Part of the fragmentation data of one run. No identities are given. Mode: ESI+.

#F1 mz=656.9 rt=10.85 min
mzs = { 480.6,639.3,626.4,600.7,584.7,647.1,218.0,323.0,376.3,222.0,524.0,568.1,494.2,369.0,325.7,413.0,535.0,538.2,315.8,506.4,448.1,342.9,619.7,358.2,408.0,559.3,638.1,624.2,482.9,323.9,330.9,491.4,470.0,221.0,597.0,292.1 };
intensities = { 100.0,92.8,89.9,83.3,79.3,77.2,76.2,74.8,69.0,67.7,58.8,58.3,54.8,45.0,41.1,39.5,38.2,36.3,35.3,33.8,28.1,28.0,24.2,23.8,23.3,22.9,22.7,22.0,17.8,16.0,15.1,14.9,13.9,13.6,12.9,12.8 };

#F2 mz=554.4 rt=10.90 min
mzs = { 326.0,536.8,229.1,499.2,403.1,308.9,394.1,546.2,526.9,535.1,481.3,349.0,381.0,369.9,513.8,338.4,439.0,537.5,327.0,325.3,509.0,523.1,387.8,511.3,396.0,377.2,440.1,449.5,467.1,520.1,316.8,413.0 };
intensities = { 100.0,9.2,8.9,7.9,6.5,6.4,6.4,6.4,6.0,6.0,5.8,5.6,5.3,5.2,5.1,5.0,4.4,4.2,4.2,4.1,4.1,4.1,4.0,4.0,3.7,3.6,3.5,3.4,3.4,3.3,3.1,3.0 };

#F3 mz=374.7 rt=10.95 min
mzs = { 365.6,170.7,355.9,320.2,129.4,338.8,266.5,350.9,357.0,242.7,317.2,358.0,228.6,335.9,190.8,316.4,369.1,364.7,328.2,343.1,220.1,260.4,264.4,331.2,239.2,302.0,347.0,352.1,281.5,233.0,147.0,318.7,134.1,362.7,304.0,244.6 };
intensities = { 100.0,66.7,45.5,42.5,41.5,39.9,30.9,28.6,27.8,26.8,24.3,24.1,23.5,22.6,21.6,18.9,18.8,18.6,17.5,16.7,16.6,15.5,14.1,14.0,11.1,10.3,10.2,9.3,9.2,8.5,8.5,7.4,6.2,6.0,5.8,5.6 };

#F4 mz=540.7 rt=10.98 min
mzs = { 533.9,530.7,495.2,316.0,523.0,480.8,490.9,406.9,400.0,470.9,489.3,386.5,364.5,385.0,447.0,531.8,483.6,441.1,502.3,518.5,404.1,465.7,298.5,385.8,454.1,457.1,313.8,382.6,486.8,494.0,510.1,525.8,468.1,427.6,517.2,519.2 };
intensities = { 100.0,72.7,68.2,52.0,47.3,44.4,43.1,41.4,41.3,39.9,39.2,38.8,38.4,37.6,37.1,37.0,34.0,33.4,32.3,28.9,28.2,26.7,26.3,26.2,26.2,25.4,25.2,25.1,24.8,24.1,23.3,22.2,21.8,21.5,21.3,20.8 };

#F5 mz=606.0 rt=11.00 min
mzs = { 588.8,546.3,587.0,559.1,462.7,596.3,492.2,569.3,359.3,573.1,445.0,360.8,301.8,344.1,390.8,529.1,489.0,508.8,410.1,570.9,496.9,508.0,595.3,334.3,490.1,343.0,220.1,236.2,354.9,487.1,399.0,376.2,562.0,460.6,553.1,570.0 };
intensities = { 100.0,64.8,56.9,54.6,53.7,51.7,42.3,36.8,34.1,32.8,30.6,30.6,26.1,25.5,24.7,24.0,23.7,23.4,23.2,22.7,22.7,21.8,20.9,20.4,19.5,18.7,18.4,18.2,17.4,15.8,15.4,15.4,13.5,13.0,12.9,12.4 };

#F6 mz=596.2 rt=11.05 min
mzs = { 481.9,464.2,442.7,564.2,561.1,353.4,411.1,571.1,532.7,303.7,483.2,551.8,447.0,444.2,580.2,529.3,563.5,537.0,478.4,550.1,270.8,502.8,552.4,463.3,578.3,519.0 };
intensities = { 100.0,73.4,68.6,49.0,37.1,25.6,25.1,24.8,22.7,19.1,16.9,15.7,14.2,14.0,13.0,9.2,7.8,7.7,7.6,7.5,6.6,6.0,5.6,5.1,4.8,3.3 };

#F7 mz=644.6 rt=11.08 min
mzs = { 611.4,644.3,529.5,245.0,585.2,544.8,413.7,418.3,500.1,586.2,569.5,201.2,515.5,627.3,316.9,582.7,441.9,612.1,524.1,616.1,628.9,600.3,506.8,535.2,500.8,370.8,521.8,302.1,308.0,572.8,330.7,414.6,609.3,597.2,545.5,222.9 };
intensities = { 100.0,51.3,36.1,29.1,25.4,22.1,18.6,16.0,15.9,15.9,15.4,13.9,13.5,12.9,12.6,12.5,11.0,10.7,9.9,9.7,9.7,9.3,9.2,9.0,8.9,8.6,7.4,7.4,7.0,6.9,6.7,6.7,6.6,6.5,6.5,6.2 };

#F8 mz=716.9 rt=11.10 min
mzs = { 648.6,325.8,376.6,685.3,249.0,391.9,680.3,686.3,645.2,666.1,489.8,450.9,587.6,600.4,465.5,694.8,698.3,630.4,623.2,573.5,697.6,487.9,658.4,504.2,603.9,703.5,604.5,616.2,517.2,428.0,614.3,540.4,564.9,278.8,342.3,334.6 };
intensities = { 100.0,65.2,52.0,46.0,43.6,43.3,41.2,40.5,39.9,38.8,33.2,33.0,31.7,30.9,27.0,26.2,25.4,20.9,19.6,18.6,18.4,18.1,17.3,16.5,16.2,14.9,14.6,12.2,11.6,11.5,11.0,10.7,10.3,10.0,9.9,9.8 };

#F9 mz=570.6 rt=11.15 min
mzs = { 560.7,410.8,503.7,513.2,477.7,436.9,527.0,539.2,561.7,551.2,439.3,553.2,405.5,533.0,459.5,470.8,398.3,552.1,548.2,452.9,248.9,526.3,312.7,494.9,383.5,455.5,354.9,377.9,213.0,478.7,325.8,334.0,530.1,532.1,421.0,327.9 };
intensities = { 100.0,92.7,92.0,88.9,79.7,72.5,70.5,66.2,58.5,55.2,54.1,45.3,44.4,43.4,42.8,38.6,36.5,36.1,35.7,34.7,31.9,31.8,31.2,30.9,30.9,28.8,27.7,26.1,25.7,25.0,24.3,24.2,23.8,23.8,23.8,23.5 };

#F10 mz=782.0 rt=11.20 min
mzs = { 557.4,631.2,490.2,760.9,453.1,525.1,603.7,764.3,695.3,672.9,689.5,756.0,700.3,260.6,731.5,651.9,759.2,314.0,692.6,585.2,701.0,574.8,643.3,648.4,514.2,521.9,713.1,693.7,747.4,469.1,709.3,738.5,327.0,340.7,681.0,566.3 };
intensities = { 100.0,63.3,50.1,48.4,48.4,43.9,43.1,42.0,40.6,35.4,34.2,33.5,33.2,30.0,28.4,27.9,26.1,25.6,24.2,23.2,22.5,22.0,20.8,20.3,19.9,19.9,19.8,19.7,19.2,18.5,18.0,17.8,17.3,16.9,15.2,14.5 };

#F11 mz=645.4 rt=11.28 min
mzs = { 546.3,502.4,630.0,627.1,326.0,613.3,521.0,580.0,361.0,215.8,416.8,509.1,599.0,472.8,389.0,558.6,371.1,398.6,440.1,511.0,533.7,380.8,636.3,332.9,319.8,438.8,359.8,530.1,645.1,426.1,490.2,291.0,388.3,263.6,588.8,409.6 };
intensities = { 100.0,85.4,60.0,57.4,48.2,47.6,35.7,35.0,32.0,31.2,30.5,27.0,27.0,26.8,26.6,25.6,25.5,24.5,23.5,21.7,21.1,20.6,20.3,17.5,16.9,16.4,16.2,16.1,15.1,13.3,10.3,9.7,9.2,8.5,8.0,7.1 };

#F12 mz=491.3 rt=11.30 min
mzs = { 375.8,447.1,262.9,417.3,227.2,473.2,402.9,322.4,447.8,456.1,304.0,414.7,476.5,480.9,462.8,445.7,475.0,305.2,483.0,329.0,170.1,491.0,427.6,365.3,474.0,228.7,424.8,377.1,359.1,440.9,207.6,423.0,306.4,457.1,455.2,437.6 };
intensities = { 100.0,52.1,47.1,34.4,29.8,27.4,23.7,23.4,21.1,19.7,17.7,17.5,17.4,16.7,16.4,13.9,13.7,12.9,12.6,12.1,12.1,12.1,11.8,11.7,11.3,11.3,11.3,11.0,11.0,10.9,10.2,9.7,9.6,9.6,9.3,9.3 };

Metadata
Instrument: LCQ Advantage
Treatment: taurolithocholic acid (TLCA)
Run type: medium control
Dataset: Biofilm inhibitor taurolithocholic acid alters colony morphology, specialized metabolism, and virulence of Pseudomonas aeruginosa
